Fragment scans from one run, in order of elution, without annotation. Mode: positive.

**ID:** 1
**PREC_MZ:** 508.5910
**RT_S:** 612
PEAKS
200.0871/54%
226.9531/82%
240.2609/45%
256.2639/100%
288.9207/49%
291.2661/51%
306.8931/55%
308.8871/44%
313.1143/45%
357.1398/59%
360.2226/54%
371.1678/44%
388.3284/54%
427.4450/53%
431.2508/50%
465.0121/46%
492.5387/74%
506.3638/47%
506.5622/54%
507.0741/46%

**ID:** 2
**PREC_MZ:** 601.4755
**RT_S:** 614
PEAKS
109.1011/54%
121.9351/61%
158.9642/51%
159.9693/60%
196.0210/48%
226.9504/66%
235.1254/51%
262.8564/52%
264.2617/44%
331.0728/41%
347.2810/45%
362.8638/48%
362.9293/100%
371.1552/48%
397.2057/41%
426.1298/44%
429.2904/53%
456.8354/65%
464.1888/46%
498.8940/41%
558.5688/52%
564.9596/51%
566.8832/39%
598.2954/53%
598.4512/73%
599.4447/45%
599.8979/62%
599.9320/41%

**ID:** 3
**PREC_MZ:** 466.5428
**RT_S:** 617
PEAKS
158.9771/29%
184.8895/23%
210.9557/25%
214.2518/39%
215.2637/32%
223.0969/32%
226.9499/100%
228.9575/30%
242.9246/30%
292.8721/25%
297.0792/34%
329.2450/32%
330.9179/31%
332.8166/25%
354.9255/28%
364.3673/25%
395.2420/26%
401.9960/27%
425.3260/24%
426.4430/24%
442.1595/28%
447.7968/45%
463.2343/28%
463.2966/31%
463.3800/26%
463.7699/26%
464.4086/40%
464.6874/26%

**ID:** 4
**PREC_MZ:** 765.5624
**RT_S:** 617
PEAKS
142.0697/23%
158.9620/27%
201.0966/24%
220.9443/28%
226.9519/100%
235.1290/23%
265.2596/24%
282.2766/26%
286.9058/25%
336.9323/22%
362.9283/41%
363.9496/27%
430.9124/37%
461.8563/22%
466.8304/25%
468.3407/25%
497.3237/23%
498.9012/43%
509.3062/23%
509.3410/31%
566.8904/25%
578.3347/24%
582.8851/27%
585.9542/22%
662.4261/22%
699.4937/25%
744.8516/24%
763.5112/29%

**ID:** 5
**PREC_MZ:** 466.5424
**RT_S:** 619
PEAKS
155.1393/56%
166.0878/64%
183.0193/51%
203.1081/48%
218.0758/58%
226.9500/82%
242.2782/56%
271.3255/49%
308.2296/52%
312.8197/64%
330.1620/55%
342.8169/56%
347.1153/55%
352.7996/60%
365.7477/49%
407.2841/61%
410.2774/64%
420.1752/49%
424.2026/49%
447.2331/48%
461.1726/52%
462.1903/56%
463.2604/51%
463.7659/60%
464.2031/58%
464.2584/99%
464.3018/100%
464.4690/53%

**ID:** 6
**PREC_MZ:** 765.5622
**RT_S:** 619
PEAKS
139.1111/23%
140.9761/24%
158.9697/26%
218.0288/24%
226.9501/100%
230.9278/20%
243.9525/27%
247.2081/31%
268.9641/21%
288.9175/22%
314.2856/27%
362.9200/31%
384.0439/21%
392.0207/23%
425.1540/23%
434.8841/20%
469.2757/49%
491.8712/21%
497.3097/46%
498.9267/26%
509.3145/26%
522.6024/22%
566.8836/31%
604.5242/24%
626.8492/21%
628.8452/29%
750.5983/22%
762.4808/26%

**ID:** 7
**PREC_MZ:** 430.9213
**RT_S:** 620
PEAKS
56.0657/5%
90.9742/6%
133.0892/5%
135.0570/4%
140.0795/5%
156.9910/5%
158.9636/18%
184.8880/5%
226.9508/100%
227.9547/10%
252.8758/9%
266.1124/4%
269.2868/6%
276.1284/5%
284.1147/6%
293.2124/5%
294.9517/13%
312.2950/5%
320.8595/7%
362.9401/6%
363.1865/5%
367.8202/5%
367.9729/5%
409.7851/5%
428.2814/5%
429.2776/4%
429.3138/6%
429.3864/7%

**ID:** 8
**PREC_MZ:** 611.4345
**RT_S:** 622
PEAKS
117.0864/72%
124.0826/58%
158.9617/70%
200.9495/100%
226.9484/62%
233.1767/75%
243.9425/78%
280.8936/67%
310.3075/97%
324.3225/62%
336.9286/90%
342.2636/78%
398.9171/62%
408.9473/65%
426.8121/70%
446.3108/98%
459.7836/73%
473.8282/67%
521.5878/63%
573.8345/75%
576.3828/75%
593.6273/58%
600.4250/82%
603.7148/52%
605.1099/72%
608.9498/72%
609.4438/78%

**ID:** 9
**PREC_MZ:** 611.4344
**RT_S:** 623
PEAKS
175.9597/56%
198.0546/51%
226.9471/100%
287.1885/57%
301.7132/57%
356.0543/55%
362.9209/92%
405.8547/51%
472.9048/95%
473.8294/87%
475.1732/52%
509.3219/99%
524.8425/53%
524.8844/53%
540.9011/51%
574.3544/54%
576.3756/86%
576.8786/56%
577.3628/52%
583.5041/53%
589.3976/53%
589.7359/63%
600.9370/51%
607.8740/53%
608.5463/55%
608.8704/52%
609.3517/61%
609.4146/64%

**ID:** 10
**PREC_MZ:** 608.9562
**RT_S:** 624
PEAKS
130.1601/76%
158.9643/71%
214.1494/81%
226.9499/68%
230.9245/60%
256.2621/63%
265.9889/87%
272.2007/74%
327.3614/89%
336.9318/100%
359.8983/77%
372.1606/63%
404.8291/71%
430.9126/60%
442.8788/63%
445.7898/65%
456.8444/61%
469.9261/74%
470.7979/79%
509.5468/63%
540.7900/68%
576.3687/65%
579.2051/61%
589.1175/90%
589.6248/76%
605.9817/76%
606.3961/73%
606.8854/63%

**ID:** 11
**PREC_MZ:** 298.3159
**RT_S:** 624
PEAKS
158.9766/22%
174.0115/21%
176.9771/25%
184.8896/100%
185.8860/18%
186.8830/17%
190.9033/17%
199.0525/24%
207.2088/20%
209.7688/19%
213.0586/20%
226.9498/19%
235.1344/21%
252.8708/21%
253.9004/21%
256.3063/17%
256.9598/20%
258.9605/18%
260.8662/21%
293.9585/19%

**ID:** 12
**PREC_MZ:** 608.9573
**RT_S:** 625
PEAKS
187.1061/39%
200.9493/44%
226.9497/100%
235.1191/33%
255.2243/29%
267.1256/30%
298.9745/36%
306.8988/34%
311.2262/30%
322.8437/29%
366.9003/34%
423.6683/34%
430.9078/29%
470.7841/30%
472.8026/38%
472.8846/29%
508.5403/29%
510.3459/30%
510.5482/30%
540.9187/38%
569.3760/36%
573.8603/33%
576.3911/34%
588.3392/37%
588.5323/35%
602.2050/38%
606.6562/40%
607.4055/54%

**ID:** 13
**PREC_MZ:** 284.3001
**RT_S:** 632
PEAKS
196.9616/3%
208.8398/2%
237.0187/2%
241.7384/3%
241.8870/3%
245.8802/2%
251.9046/3%
257.0151/2%
259.8975/3%
272.9143/3%
282.3203/2%
284.2966/100%

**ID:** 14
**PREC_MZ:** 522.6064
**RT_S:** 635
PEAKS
158.9644/22%
184.8905/24%
202.9037/12%
218.9285/14%
226.9488/13%
252.2169/12%
252.8842/13%
270.2740/11%
270.3155/20%
271.3153/20%
314.8675/12%
320.8665/24%
321.8720/24%
364.1885/14%
388.8493/28%
389.8562/12%
456.8403/15%
464.5210/14%
482.7949/13%
489.3229/12%
519.3304/20%
519.4229/12%
519.5726/13%
520.0580/18%
520.3730/13%
520.4257/15%
520.5801/100%
521.0069/13%

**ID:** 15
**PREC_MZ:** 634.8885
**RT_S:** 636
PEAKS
107.9695/7%
130.1581/8%
158.9623/56%
226.8728/7%
226.9523/100%
227.9591/9%
238.9034/7%
243.1761/9%
248.2103/7%
252.8782/8%
294.9352/11%
320.8564/7%
322.1695/7%
362.9268/41%
390.8789/9%
394.8586/7%
430.7029/7%
430.9160/23%
431.9303/7%
432.9689/11%
471.0104/8%
498.9026/18%
568.9033/9%
591.4006/8%
598.4074/8%
631.1130/8%
631.5480/7%
632.5736/7%

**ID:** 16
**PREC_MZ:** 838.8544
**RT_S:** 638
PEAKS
106.9507/8%
155.1049/8%
174.9561/11%
226.9515/100%
242.9273/10%
243.9530/9%
294.9388/17%
302.9185/9%
347.1159/9%
362.8466/8%
362.9256/35%
364.8888/8%
415.3685/9%
430.9125/49%
447.1329/8%
498.9033/26%
505.9215/8%
566.8918/41%
567.9046/10%
594.8330/9%
634.8821/39%
634.9846/8%
702.8685/30%
703.8732/19%
704.9163/8%
770.8543/10%
825.2887/8%
835.5511/12%

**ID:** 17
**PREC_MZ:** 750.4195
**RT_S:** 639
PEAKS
215.1301/5%
226.9524/4%
243.9469/3%
256.0818/3%
338.9124/4%
344.9026/3%
388.3661/3%
477.1816/4%
480.7702/4%
487.7810/3%
521.2179/3%
641.6666/4%
649.7368/3%
653.3194/5%
656.3106/4%
693.3516/11%
705.8786/3%
709.1213/4%
709.3034/4%
709.3829/100%
710.3853/59%
710.4641/6%
710.5282/4%
711.3837/73%
712.3827/31%
713.3889/7%
747.8602/5%
748.6115/4%

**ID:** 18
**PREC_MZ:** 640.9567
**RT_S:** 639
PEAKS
226.9524/16%
243.9749/10%
270.9788/7%
283.2747/7%
284.2669/7%
303.1889/9%
306.9775/9%
333.3052/7%
368.7689/8%
371.1649/9%
372.7999/7%
384.3881/7%
429.2804/10%
437.8948/8%
439.1408/8%
472.1828/7%
523.3735/7%
530.5406/14%
575.0823/9%
598.4886/8%
604.8193/8%
629.8107/7%
637.5499/7%
638.4647/8%
638.6306/9%
638.9072/8%
639.4097/25%
640.9504/100%

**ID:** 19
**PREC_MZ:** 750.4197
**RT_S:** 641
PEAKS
137.0462/3%
158.9641/3%
216.9281/2%
226.9544/5%
276.3303/2%
278.7935/2%
288.9248/3%
492.1664/2%
596.2977/2%
653.3197/4%
656.3400/2%
693.3586/6%
694.3646/3%
695.3455/5%
708.1671/2%
709.1683/3%
709.3800/100%
710.3845/40%
711.1198/2%
711.3790/50%
712.3089/2%
712.3815/24%
713.3879/6%
714.3936/3%
747.8508/5%

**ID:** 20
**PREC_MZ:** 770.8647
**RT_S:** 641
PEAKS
151.1523/9%
158.9658/26%
175.1294/10%
177.1179/8%
210.1241/10%
226.9513/100%
264.1248/8%
301.1297/10%
334.8242/8%
362.9268/13%
404.8736/11%
430.8635/10%
430.9118/32%
435.1990/10%
441.4147/10%
497.3139/9%
498.9017/44%
499.9077/9%
514.7984/8%
529.1188/9%
566.8871/10%
567.8865/9%
634.8841/14%
634.9675/8%
635.8767/10%
705.5164/10%
755.5776/9%
766.5444/10%

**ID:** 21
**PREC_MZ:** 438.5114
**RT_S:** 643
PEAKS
69.8944/68%
109.9174/51%
162.9784/53%
186.2227/75%
214.2547/56%
215.2545/71%
242.2844/46%
243.2809/53%
301.1773/54%
326.8645/69%
348.3239/56%
360.3248/53%
361.3529/65%
371.1575/100%
372.1696/93%
380.8905/69%
399.1912/72%
401.7278/51%
425.0542/54%
434.1278/62%

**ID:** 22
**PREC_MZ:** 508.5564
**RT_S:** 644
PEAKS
102.0963/39%
158.9625/43%
184.8999/48%
226.9465/59%
228.0215/44%
228.2319/35%
242.2825/42%
249.9274/39%
256.2621/50%
268.1512/48%
270.3177/40%
284.2970/100%
285.2907/48%
295.7835/49%
342.9190/35%
375.8971/44%
439.1496/68%
439.2593/44%
439.3469/39%
449.7940/33%
453.7766/37%
473.1363/35%
475.8063/38%
492.5363/37%
505.2836/34%
505.4268/50%
506.3398/37%
506.5721/46%

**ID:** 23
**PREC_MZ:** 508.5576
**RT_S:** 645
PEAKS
102.0922/31%
103.0878/37%
107.9649/37%
184.8901/58%
226.9504/97%
256.2604/100%
256.3127/34%
270.3172/32%
284.2934/51%
285.2960/47%
306.8932/33%
312.3224/56%
333.1795/32%
335.1802/32%
336.8018/34%
340.3514/32%
346.8025/32%
352.3685/33%
356.9704/44%
425.1359/37%
439.1416/36%
441.2977/71%
472.2532/37%
476.8021/37%
495.3929/37%
505.3025/34%
505.3311/86%
506.5770/51%

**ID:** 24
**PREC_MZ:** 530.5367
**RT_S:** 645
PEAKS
158.9677/100%
185.8859/43%
188.1009/53%
220.0482/45%
226.9509/92%
229.0802/37%
234.9787/41%
243.9360/42%
299.7526/38%
335.7123/37%
342.9998/43%
353.2730/35%
362.9213/29%
398.3683/55%
416.7785/42%
430.9090/28%
448.9710/55%
451.0648/41%
473.3566/37%
496.3190/44%
497.3303/39%
498.9025/38%
508.8230/45%
517.3103/45%
527.8227/37%
528.4355/45%
528.5520/73%

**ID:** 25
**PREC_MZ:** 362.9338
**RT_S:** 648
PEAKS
83.9465/11%
90.9760/9%
158.8763/10%
158.9635/100%
159.9668/9%
179.0907/10%
188.1420/9%
226.9513/63%
227.9493/11%
228.9569/12%
290.7603/11%
293.1063/8%
294.9420/10%
296.9858/8%
347.6555/8%
360.1471/10%
361.2404/23%
361.3149/9%

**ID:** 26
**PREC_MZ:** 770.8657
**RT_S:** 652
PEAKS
158.9644/29%
170.1987/7%
218.0060/7%
226.9511/100%
229.0819/7%
236.2389/7%
252.0159/7%
263.0936/11%
345.1538/8%
354.8894/8%
360.9459/7%
362.9306/19%
418.9741/8%
429.2601/8%
430.9121/35%
431.9219/8%
491.3125/7%
498.9017/35%
529.1499/10%
530.1744/7%
566.8976/11%
583.8727/9%
634.8836/18%
702.4310/8%
702.8680/11%
707.4449/12%
708.4562/9%
710.7355/11%

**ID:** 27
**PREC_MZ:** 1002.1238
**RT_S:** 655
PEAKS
103.0658/4%
158.9613/4%
198.9574/4%
226.9495/12%
242.9146/5%
256.9603/4%
317.2020/5%
320.8581/4%
354.8934/5%
362.9238/5%
388.8381/4%
430.9038/6%
442.8704/5%
446.8997/6%
476.8447/4%
492.8106/5%
494.5630/100%
495.5655/24%
496.5707/12%
508.5457/4%
685.4226/5%
695.1102/4%
702.8597/5%
804.5685/4%
865.7632/4%
866.7999/4%
937.3894/5%
937.5966/12%

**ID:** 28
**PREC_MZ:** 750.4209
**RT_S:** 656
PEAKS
693.3497/3%
709.3821/100%
710.3847/47%
711.3817/51%
712.3843/16%
713.3834/3%

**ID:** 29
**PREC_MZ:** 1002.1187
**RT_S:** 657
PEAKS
82.9452/6%
226.9528/36%
264.9228/6%
272.9405/6%
306.8930/6%
339.7583/7%
357.1696/7%
362.9249/14%
388.8565/14%
430.9208/16%
457.8496/6%
492.4451/7%
494.5670/100%
495.5684/39%
495.8157/6%
496.4939/8%
496.5629/11%
522.6031/7%
585.2467/6%
591.3571/6%
770.8527/6%
812.8094/6%
839.8596/7%
936.6116/6%
937.3974/7%
938.5919/7%
988.3348/6%
999.5394/6%

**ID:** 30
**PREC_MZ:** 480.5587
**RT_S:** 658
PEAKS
105.0718/86%
117.0869/88%
158.9648/64%
174.9350/62%
184.8871/79%
216.9256/74%
240.2559/76%
242.2911/88%
252.8690/64%
266.8440/62%
267.1432/64%
277.0227/98%
277.9376/62%
314.8930/60%
371.1617/74%
419.3032/67%
439.0276/71%
439.3070/72%
439.9787/100%
441.2917/50%
442.2894/72%
477.4949/67%
477.5288/66%
478.2950/53%

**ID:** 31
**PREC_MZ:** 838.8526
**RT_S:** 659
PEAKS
158.9636/16%
164.1876/10%
166.8039/9%
226.9506/100%
227.9549/23%
294.9370/16%
324.7997/8%
342.7281/12%
362.9263/32%
409.0726/10%
430.9153/22%
440.5247/9%
505.1772/10%
524.8192/9%
563.5001/10%
566.8884/30%
567.8970/13%
650.3990/11%
660.4299/9%
667.1409/9%
676.9060/9%
683.1486/9%
702.8674/26%
703.8701/13%
767.5710/9%
770.8521/21%
801.3343/9%
836.5663/11%

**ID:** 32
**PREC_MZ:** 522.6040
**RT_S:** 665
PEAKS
90.9801/21%
128.9283/24%
184.8860/24%
196.2054/23%
226.9465/26%
230.9280/19%
268.2986/19%
270.3137/100%
271.3183/60%
294.7004/18%
317.8930/22%
320.8624/45%
388.8479/72%
392.3674/18%
425.4863/22%
456.8306/42%
459.2088/18%
459.2600/20%
459.4818/21%
464.5102/19%
477.3933/19%
480.4678/21%
480.5135/25%
509.1392/19%
519.2687/20%
519.3282/19%
520.5822/86%
520.7214/23%

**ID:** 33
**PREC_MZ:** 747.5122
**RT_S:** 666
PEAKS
693.3472/4%
709.3775/100%
710.3808/33%
711.3766/20%
712.3802/3%

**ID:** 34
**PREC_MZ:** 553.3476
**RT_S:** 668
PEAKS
60.0331/5%
158.9624/5%
163.0756/5%
197.0512/4%
226.9436/5%
254.2814/6%
256.2547/5%
265.9509/5%
282.3150/5%
360.8818/5%
383.4324/5%
385.1488/5%
441.2146/11%
442.2209/4%
443.2154/5%
483.5092/6%
496.9913/5%
497.2802/100%
498.2808/34%
499.2846/7%
508.5418/20%
509.5482/9%
519.3200/4%
550.5551/4%
550.6228/9%
550.7277/5%
551.3599/13%
551.6298/9%

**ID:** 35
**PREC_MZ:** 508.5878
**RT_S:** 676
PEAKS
158.9645/3%
184.8882/4%
206.1582/4%
226.9523/4%
241.1093/3%
242.2863/5%
256.2646/8%
256.2963/4%
270.3165/8%
284.2994/4%
285.3058/7%
295.1673/5%
301.7782/4%
306.8951/4%
326.1162/5%
326.8246/4%
341.3618/3%
372.1716/6%
439.1544/3%
441.2928/3%
452.7999/3%
469.3334/4%
469.9778/4%
493.4204/3%
505.5168/3%
505.9240/4%
506.5658/6%
508.5826/100%

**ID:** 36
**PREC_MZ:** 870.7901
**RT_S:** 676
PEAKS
158.9636/19%
200.9485/8%
226.9514/100%
235.1247/10%
242.8986/11%
242.9296/10%
270.3187/8%
329.8823/8%
362.9283/14%
364.9172/9%
366.9271/9%
430.9115/14%
431.9085/7%
432.9162/8%
470.0339/10%
499.8951/8%
556.8779/9%
564.5916/8%
566.8898/13%
568.8741/8%
665.0405/8%
686.1896/9%
702.8685/17%
762.8431/7%
805.3436/8%
811.6978/10%
841.4952/7%
868.5721/15%

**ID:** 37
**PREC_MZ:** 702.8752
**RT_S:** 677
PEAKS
158.9653/27%
159.9706/8%
226.9521/69%
227.9582/7%
251.8236/7%
265.9550/7%
282.9405/7%
294.9403/8%
323.2077/7%
362.9283/41%
363.9264/8%
430.9169/100%
431.9143/12%
494.5600/11%
498.9012/45%
500.9134/7%
517.8083/8%
544.3582/7%
566.8898/22%
567.9023/8%
634.4177/9%
634.8861/10%
659.5085/7%
669.4768/16%
670.4830/10%
698.9883/13%
699.4855/8%
700.5866/7%

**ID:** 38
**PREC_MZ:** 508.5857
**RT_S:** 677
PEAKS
116.1053/6%
189.8204/4%
192.7957/4%
241.2695/4%
256.2592/9%
257.2779/4%
258.3131/5%
270.2789/4%
283.3255/6%
285.2997/5%
289.1701/5%
305.1817/6%
308.9617/6%
328.6936/5%
347.2693/6%
371.1639/17%
387.9279/5%
405.4688/5%
422.4604/5%
439.1477/9%
465.4838/5%
469.7957/5%
488.2129/5%
505.3929/6%
505.5183/5%
506.5087/4%
506.5663/7%
508.5822/100%

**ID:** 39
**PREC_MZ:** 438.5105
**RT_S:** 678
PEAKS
158.9749/74%
162.0126/57%
198.1085/51%
214.2464/59%
242.2817/56%
243.2912/63%
261.2404/59%
270.3106/56%
287.3075/68%
301.1673/65%
310.8312/69%
371.1676/100%
373.1721/65%
406.9633/59%
435.3497/65%
435.3910/53%

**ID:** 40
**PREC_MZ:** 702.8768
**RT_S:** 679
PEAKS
56.0212/6%
127.0913/7%
146.1211/7%
158.9632/31%
209.8477/6%
212.1688/7%
226.9526/100%
289.1063/6%
294.9420/9%
362.9283/17%
371.1529/9%
401.2197/7%
417.1951/7%
430.9142/47%
431.9144/11%
498.9021/16%
566.8965/11%
567.9138/6%
634.8755/6%
669.4643/9%
670.9873/6%
698.4717/6%
698.9909/10%
699.4990/13%
699.7482/6%
700.5834/8%
700.7797/6%
700.9957/7%

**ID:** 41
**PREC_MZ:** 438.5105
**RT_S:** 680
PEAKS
145.0215/3%
158.9698/3%
242.2864/3%
270.3237/4%
285.0602/5%
303.1920/5%
320.8604/4%
323.8579/4%
371.1614/9%
373.1721/4%
389.1682/3%
398.8430/4%
435.4393/3%
436.2259/5%
436.7206/4%
438.5043/100%

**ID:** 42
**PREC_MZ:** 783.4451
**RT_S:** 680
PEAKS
158.9630/23%
226.9521/53%
260.9156/10%
277.1717/10%
310.9294/10%
348.9405/11%
362.9182/17%
420.8775/13%
430.9188/12%
440.1331/12%
447.9029/11%
459.9346/10%
498.8936/23%
515.9470/10%
525.8385/10%
555.2183/16%
558.0963/11%
566.8918/12%
582.8765/11%
583.2379/15%
585.2714/12%
698.4631/10%
713.1232/10%
779.5198/11%
780.5198/14%
780.5591/10%
781.5344/10%
783.4341/100%

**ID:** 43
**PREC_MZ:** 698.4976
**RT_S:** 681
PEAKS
106.0715/7%
130.8879/7%
158.9847/11%
226.9497/100%
229.8256/7%
294.9498/8%
311.2867/8%
357.1335/7%
362.9276/21%
383.7865/8%
397.0641/7%
429.2957/7%
430.1496/8%
430.9145/26%
431.9261/8%
488.7998/9%
551.4962/7%
561.1318/8%
564.9139/7%
566.8889/15%
583.5293/8%
634.8813/13%
664.4150/9%
683.9244/9%
695.4370/8%
695.4842/8%
695.6364/8%
696.0332/11%

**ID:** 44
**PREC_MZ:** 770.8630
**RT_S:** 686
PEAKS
90.9799/7%
137.0392/7%
150.0801/7%
155.9680/7%
158.9611/24%
162.9964/7%
169.8113/6%
210.0980/6%
213.1811/9%
216.9221/7%
226.9501/100%
226.9821/7%
227.9552/14%
270.8631/7%
346.1700/6%
362.9242/46%
411.9067/6%
430.9109/41%
431.9191/6%
473.0749/8%
498.8998/24%
500.9000/7%
552.8047/6%
566.8881/25%
568.8987/7%
634.8793/17%
703.5092/6%
767.4991/7%

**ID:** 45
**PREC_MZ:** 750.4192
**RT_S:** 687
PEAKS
105.8625/2%
158.9604/5%
216.0908/3%
226.9505/13%
227.9530/2%
262.8668/2%
273.1838/3%
362.9238/5%
430.9113/2%
443.9103/3%
447.9056/4%
495.5768/5%
537.0215/2%
653.3157/2%
679.0256/2%
693.3470/3%
694.3490/4%
695.3447/4%
709.3791/100%
710.3847/28%
711.3784/55%
712.3807/20%
713.3901/4%
720.0685/2%
746.6067/2%
746.8483/4%
747.8405/2%
748.8512/3%

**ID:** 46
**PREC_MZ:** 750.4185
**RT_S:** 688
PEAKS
145.0473/6%
185.0434/5%
226.9510/25%
268.9699/5%
313.2641/6%
447.2908/8%
469.2744/15%
487.1898/5%
494.5624/6%
497.3050/37%
498.3088/5%
508.0475/6%
508.5948/6%
524.8195/6%
525.3428/7%
584.5090/5%
612.4304/6%
694.3493/6%
696.3418/7%
709.3780/100%
710.3815/50%
711.3800/59%
712.3796/28%
713.3810/8%
746.8395/10%
747.8523/7%
748.5315/6%
748.6417/6%

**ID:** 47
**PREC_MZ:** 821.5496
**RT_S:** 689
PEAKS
135.0037/8%
173.0942/8%
210.0459/9%
210.9987/9%
226.9521/7%
259.0794/7%
315.1461/8%
354.1755/9%
362.9208/8%
414.1549/10%
420.9168/9%
430.9147/15%
494.5657/11%
497.3036/8%
526.4026/8%
547.3250/8%
548.1121/7%
582.7687/7%
624.4007/8%
662.4453/7%
685.0069/7%
713.1100/7%
753.5417/100%
754.5430/39%
755.5429/19%
757.4648/7%
775.5125/10%
818.8549/7%

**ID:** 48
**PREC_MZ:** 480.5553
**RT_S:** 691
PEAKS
109.0970/74%
156.8787/60%
185.8943/61%
200.9495/61%
212.2145/60%
226.9472/58%
242.2485/82%
244.9568/82%
256.2642/92%
257.2952/60%
283.1527/64%
285.0544/68%
310.1849/79%
310.6932/60%
326.3648/77%
332.0332/100%
340.3519/63%
374.0516/60%
382.4146/63%
396.9760/69%
410.9941/87%
433.3365/73%
439.1469/73%
441.2971/84%
466.5630/68%
477.3102/60%
477.3983/77%
478.5233/76%

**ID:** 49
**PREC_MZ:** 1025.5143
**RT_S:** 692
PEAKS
158.9643/10%
216.9219/12%
226.9518/20%
243.9457/9%
259.0794/9%
320.8699/9%
374.7562/9%
430.9170/9%
497.2991/23%
498.9166/9%
537.2937/19%
538.3060/12%
566.3324/9%
566.8819/19%
624.8434/9%
753.5491/100%
754.5513/48%
755.5586/18%
756.5460/10%
775.5261/14%
776.5098/12%
783.4418/11%
853.9178/9%
864.7562/10%
956.5618/9%
979.4854/11%
980.4875/12%
1023.2047/9%

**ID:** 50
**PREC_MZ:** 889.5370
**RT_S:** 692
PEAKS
90.9799/6%
226.9515/17%
244.9270/7%
285.2460/7%
311.3004/6%
336.9317/6%
404.9451/6%
430.9068/11%
431.9168/7%
497.3014/12%
498.3256/10%
566.8914/6%
583.8738/6%
603.3832/6%
611.9233/6%
689.5286/6%
695.7135/6%
751.0162/6%
753.5458/100%
754.4818/7%
754.5487/71%
755.5547/20%
756.5592/10%
796.8147/6%
819.0942/9%
823.5452/6%
848.4606/6%
887.1238/7%

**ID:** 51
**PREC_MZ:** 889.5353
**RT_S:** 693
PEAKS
137.1395/7%
157.1209/5%
226.9503/15%
285.1727/5%
416.1100/7%
437.0320/5%
469.2789/9%
476.1028/6%
494.5568/5%
497.3083/24%
499.3240/6%
600.4456/5%
657.7535/5%
676.7823/7%
718.8623/6%
752.8950/6%
753.5471/100%
753.6814/5%
754.5491/48%
755.5489/17%
756.5635/9%
769.5135/5%
797.6761/5%
821.5695/5%
886.3199/6%
886.5832/6%
886.7720/5%
887.6559/7%

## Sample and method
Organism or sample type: Cyanobacteria
Acquired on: maXis
Preparation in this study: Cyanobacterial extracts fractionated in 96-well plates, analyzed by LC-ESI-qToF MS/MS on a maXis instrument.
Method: LC-ESI-qToF MS/MS, maXis
Title: Cyanobacteria
